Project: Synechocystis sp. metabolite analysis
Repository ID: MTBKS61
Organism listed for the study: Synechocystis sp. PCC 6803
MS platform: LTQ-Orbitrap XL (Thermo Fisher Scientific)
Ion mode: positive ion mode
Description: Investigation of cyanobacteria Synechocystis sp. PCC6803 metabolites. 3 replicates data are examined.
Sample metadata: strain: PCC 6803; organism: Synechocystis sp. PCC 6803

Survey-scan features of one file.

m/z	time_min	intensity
160.0353	20.72	9.5e4
385.1287	20.72	7.4e4
184.1080	20.72	3.7e4
957.4148	20.78	8.1e4
236.0795	20.83	1.2e5
417.2218	20.83	3.8e4
971.9410	20.89	7.5e4
288.0930	20.89	3.3e4
886.3775	20.94	2.0e5
368.0228	20.94	1.7e5
667.2862	20.94	9.1e4
210.0060	20.94	7.1e4
436.0102	20.94	6.1e4
866.8921	20.94	4.5e4
647.1109	20.94	4.2e4
982.9319	20.94	3.2e4
362.0149	21.00	3.0e4
325.1603	21.05	2.9e4
540.1671	21.10	2.9e4
810.8798	21.16	3.9e4
173.0784	21.21	9.8e4
554.1339	21.21	4.1e4
235.1849	21.27	8.1e4
810.4420	21.27	6.1e4
811.3938	21.27	4.3e4
1123.7199	21.27	3.5e4
376.0472	21.27	3.1e4
170.0964	21.32	9.4e4
287.0762	21.32	4.4e4
337.0937	21.38	9.5e4
518.1729	21.38	4.2e4
403.1934	21.38	3.6e4
415.6991	21.43	5.1e4
255.5697	21.48	8.7e4
866.3907	21.65	4.5e4
378.0433	21.75	3.7e4
181.0734	21.86	4.2e4
570.8266	21.92	4.5e4
810.3864	21.92	3.6e4
304.8942	21.97	2.9e4
832.3966	22.03	1.8e5
235.1752	22.03	7.0e4
158.0964	22.03	5.3e4
333.1325	22.03	3.2e4
224.1856	22.03	3.0e4
1147.7574	22.08	1.0e5
1080.5519	22.08	9.0e4
548.2693	22.08	7.1e4
553.9298	22.08	5.9e4
1537.1310	22.08	4.5e4
523.1881	22.08	3.5e4
484.2135	22.08	3.2e4
570.3249	22.14	5.8e4
541.6150	22.19	1.1e5
339.0552	22.19	6.1e4
175.1310	22.19	4.6e4
290.0745	22.24	3.5e4
558.2483	22.24	3.2e4
339.0725	22.24	2.9e4
338.0744	22.30	1.9e5
943.3990	22.30	3.0e4
675.1417	22.35	3.1e4
432.0257	22.41	7.4e4
337.0937	22.46	2.0e5
1361.7623	22.57	6.9e4
538.1989	22.57	5.1e4
1361.2610	22.62	8.7e4
1148.7605	22.62	4.1e4
293.5777	22.68	9.6e4
1080.8861	22.68	8.9e4
235.1747	22.68	7.4e4
1620.8252	22.68	6.7e4
235.1857	22.68	6.7e4
810.3771	22.68	5.7e4
195.5757	22.68	5.4e4
296.1161	22.68	4.1e4
1123.6262	22.68	3.4e4
609.2569	22.68	3.1e4
376.0266	22.68	3.1e4
435.1670	22.68	3.1e4
832.8980	22.73	1.5e5
464.1373	22.73	1.3e5
209.9460	22.73	8.7e4
232.1696	22.73	8.4e4
863.0445	22.73	5.3e4
378.0446	22.73	4.5e4
709.1155	22.73	4.4e4
486.1192	22.73	4.1e4
322.0966	22.73	3.6e4
482.1479	22.73	3.6e4
687.1338	22.79	8.2e4
294.5584	22.79	7.6e4
536.1834	22.89	1.1e5
588.1760	22.89	4.2e4
173.0784	22.95	1.1e5
539.1831	22.95	5.4e4
1655.6559	22.95	3.3e4
531.2519	23.00	5.2e4
230.0372	23.00	4.6e4
548.6032	23.00	3.8e4
